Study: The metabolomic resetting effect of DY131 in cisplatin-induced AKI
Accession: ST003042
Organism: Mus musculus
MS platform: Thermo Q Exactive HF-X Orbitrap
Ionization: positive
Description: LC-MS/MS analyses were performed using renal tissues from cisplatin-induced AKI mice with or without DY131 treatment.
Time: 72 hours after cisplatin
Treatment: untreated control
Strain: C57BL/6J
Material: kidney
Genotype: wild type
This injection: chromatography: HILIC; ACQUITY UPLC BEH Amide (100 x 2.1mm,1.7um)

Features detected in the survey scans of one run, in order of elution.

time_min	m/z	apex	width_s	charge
4.44	217.2	9.1e4	4	-
4.44	329.1	1.9e4	9	-
4.46	85.1	2.4e5	24	-
4.46	337.3	1.4e5	5	-
4.46	110.1	1.2e5	17	-
4.46	548.3	6.3e4	4	-
4.46	278.1	5.7e4	16	-
4.46	508.3	4.6e4	4	-
4.46	304.1	3.9e4	14	-
4.46	236.1	3.9e4	7	-
4.46	164.1	3.1e4	33	-
4.47	74.1	3.1e5	4	1
4.47	255.2	8.2e4	10	-
4.47	173.1	6.0e4	6	-
4.47	80.0	3.9e4	13	-
4.47	209.2	2.9e4	10	-
4.49	266.1	2.6e5	5	-
4.49	190.1	2.1e5	4	-
4.49	252.2	9.3e4	3	-
4.49	250.2	6.9e4	18	-
4.49	238.1	5.2e4	14	-
4.49	274.1	3.5e4	5	-
4.49	234.2	2.3e4	13	-
4.50	156.1	3.2e5	45	-
4.50	94.1	1.8e5	4	-
4.50	280.1	8.3e4	7	-
4.50	313.3	7.9e4	5	-
4.50	343.1	2.2e4	7	-
4.52	498.3	2.0e5	5	1
4.52	331.1	2.4e4	15	-
4.55	623.3	1.0e5	4	-
4.55	237.2	6.9e4	17	-
4.55	639.3	4.6e4	4	-
4.55	421.3	2.7e4	7	-
4.55	243.1	2.0e4	5	-
4.57	129.1	3.3e5	22	-
4.57	393.2	2.2e4	6	-
4.58	302.2	1.4e5	7	-
4.58	204.1	8.1e4	8	-
4.58	288.2	5.7e4	8	-
4.58	260.1	2.9e4	10	-
4.58	300.1	2.5e4	25	-
4.60	310.2	1.5e5	4	-
4.60	226.2	1.1e5	7	-
4.60	339.0	5.2e4	15	-
4.60	261.1	1.3e4	6	-
4.61	199.0	2.2e5	20	-
4.61	268.1	1.9e5	7	-
4.61	555.3	1.8e5	4	-
4.61	313.3	1.3e5	4	1
4.61	82.1	6.3e4	21	-
4.61	239.1	2.7e4	30	-
4.61	386.1	2.1e4	8	-
4.63	231.1	2.8e5	7	-
4.63	792.6	2.6e5	8	1
4.63	224.1	2.2e5	9	-
4.63	496.3	1.2e5	7	-
4.63	191.1	1.2e5	5	-
4.63	758.6	1.1e5	8	-
4.63	783.6	8.2e4	6	-
4.63	328.2	2.5e4	10	-
4.63	212.1	2.0e4	7	-
4.64	77.0	1.0e5	4	-
4.64	236.1	2.7e4	8	-
4.66	96.0	1.6e5	24	-
4.68	256.1	1.9e5	6	-
4.68	219.1	4.9e4	8	-
4.68	318.2	2.1e4	5	-
4.69	185.0	7.1e4	18	-
4.69	151.1	4.4e4	7	-
4.71	187.1	4.4e4	44	-
4.72	298.1	3.5e5	10	-
4.72	171.1	2.0e5	14	-
4.72	149.1	1.3e5	6	-
4.72	226.2	1.1e5	7	-
4.72	294.1	9.4e4	3	-
4.72	320.1	7.6e4	8	-
4.72	264.1	7.2e4	7	-
4.72	254.1	4.7e4	6	-
4.72	198.1	4.7e4	6	-
4.74	107.0	1.6e5	6	-
4.74	251.1	1.6e5	6	-
4.74	131.0	1.5e5	6	-
4.74	91.1	1.0e5	6	-
4.74	225.1	6.7e4	7	-
4.74	139.1	6.6e4	11	-
4.74	295.1	5.7e4	12	-
4.74	215.0	5.2e4	4	-
4.74	297.1	5.0e4	8	-
4.74	241.1	4.9e4	7	-
4.74	265.1	3.7e4	18	-
4.74	257.1	3.7e4	9	-
4.74	235.1	3.3e4	8	-
4.75	186.1	2.1e5	7	-
4.75	259.1	1.4e5	6	-
4.75	163.1	1.2e5	6	-
4.75	288.2	1.2e5	6	-
4.75	275.0	1.1e5	5	-
4.75	200.1	1.0e5	5	-
4.75	316.0	8.0e4	5	-
4.75	253.2	7.8e4	6	-
4.75	227.1	7.7e4	7	-
4.75	172.1	6.5e4	12	-
4.75	341.1	5.8e4	5	-
4.75	278.0	5.2e4	4	-
4.77	193.0	3.5e5	22	-
4.77	199.1	3.1e5	7	-
4.77	213.1	3.0e5	7	-
4.77	589.2	1.8e5	4	-
4.77	146.1	1.7e5	6	-
4.77	229.2	1.2e5	7	-
4.77	155.1	6.0e4	5	-
4.78	271.1	1.1e5	7	-
4.87	82.6	8.5e4	8	-
4.92	176.1	2.1e5	6	-
4.93	196.0	1.2e5	10	-
4.95	306.1	2.4e5	4	-
4.97	276.1	8.9e4	6	-
4.98	271.1	1.3e5	7	-
4.98	255.1	1.3e5	6	-
4.98	162.1	1.2e5	4	-
5.00	98.1	3.2e5	4	-
5.00	189.1	2.0e5	6	-
5.01	293.1	5.5e4	6	-
5.01	253.1	5.4e4	8	-
5.01	227.1	4.8e4	15	-
5.03	183.1	3.0e5	5	-
5.03	177.1	1.1e5	4	-
5.03	186.1	5.1e4	8	-
5.03	279.0	3.7e4	6	-
5.03	240.0	2.9e4	13	-
5.06	112.1	2.9e5	32	-
5.06	210.1	1.2e5	6	-
5.06	201.0	1.1e5	21	-
5.06	239.1	6.2e4	4	-
5.06	139.1	6.0e4	4	-
5.06	200.1	5.9e4	7	-
5.06	164.1	2.8e4	10	-
5.06	70.1	2.4e4	11	-
5.07	298.1	7.6e4	12	-
5.07	180.0	5.9e4	19	-
5.07	281.0	4.6e4	11	-
5.07	80.0	3.3e4	8	-
5.07	74.1	2.3e4	10	-
5.09	339.0	1.2e5	16	-
5.09	185.0	1.1e5	19	-
5.09	195.0	8.7e4	18	-
5.09	125.1	7.6e4	16	-
5.09	85.1	6.7e4	11	-
5.09	341.2	6.4e4	6	-
5.09	297.0	5.6e4	9	-
5.09	288.2	4.3e4	13	-
5.10	212.1	8.1e4	10	-
5.10	231.1	7.1e4	8	-
5.10	82.1	3.0e4	9	-
5.12	83.1	1.4e5	13	-
5.12	94.1	8.1e4	10	-
5.12	160.0	7.5e4	7	-
5.12	124.1	5.1e4	17	-
5.12	245.1	3.6e4	10	-
5.12	225.2	3.0e4	7	-
5.12	310.2	2.7e4	6	-
5.14	122.1	2.4e5	19	-
5.14	100.1	2.4e5	29	-
5.14	175.1	9.0e4	5	-
5.14	290.2	3.6e4	5	-
5.15	216.1	1.7e5	11	-
5.15	215.1	1.1e5	6	-
5.15	289.1	1.1e5	5	-
5.15	274.1	9.6e4	9	-
5.15	85.1	7.5e4	8	-
5.15	232.1	5.5e4	6	-
5.15	95.1	5.2e4	16	-
5.15	248.0	4.3e4	6	-
5.15	228.1	3.1e4	8	-
5.15	172.1	2.8e4	11	-
5.15	311.1	2.8e4	7	-
5.18	101.1	1.5e5	34	-
5.18	83.1	1.2e5	8	-
5.18	236.1	5.0e4	10	-
5.18	170.1	4.4e4	12	-
5.18	240.2	2.6e4	6	-
5.21	244.1	1.8e5	3	-
5.21	279.0	1.8e5	4	-
5.21	320.1	1.7e5	6	-
5.21	153.1	1.4e5	6	-
5.21	304.1	1.3e5	4	-
5.21	263.1	1.1e5	4	-
5.21	323.0	8.1e4	17	-
5.21	159.0	7.7e4	4	-
5.21	286.1	7.6e4	4	-
5.21	359.1	6.2e4	3	-
5.21	205.1	6.2e4	8	-
5.23	237.2	9.9e4	4	-
5.23	192.1	4.4e4	6	-
5.24	171.1	1.3e5	32	-
5.24	207.1	7.3e4	6	-
5.26	176.2	3.4e5	5	-
5.26	230.0	1.2e5	6	-
5.27	330.0	3.1e5	12	-
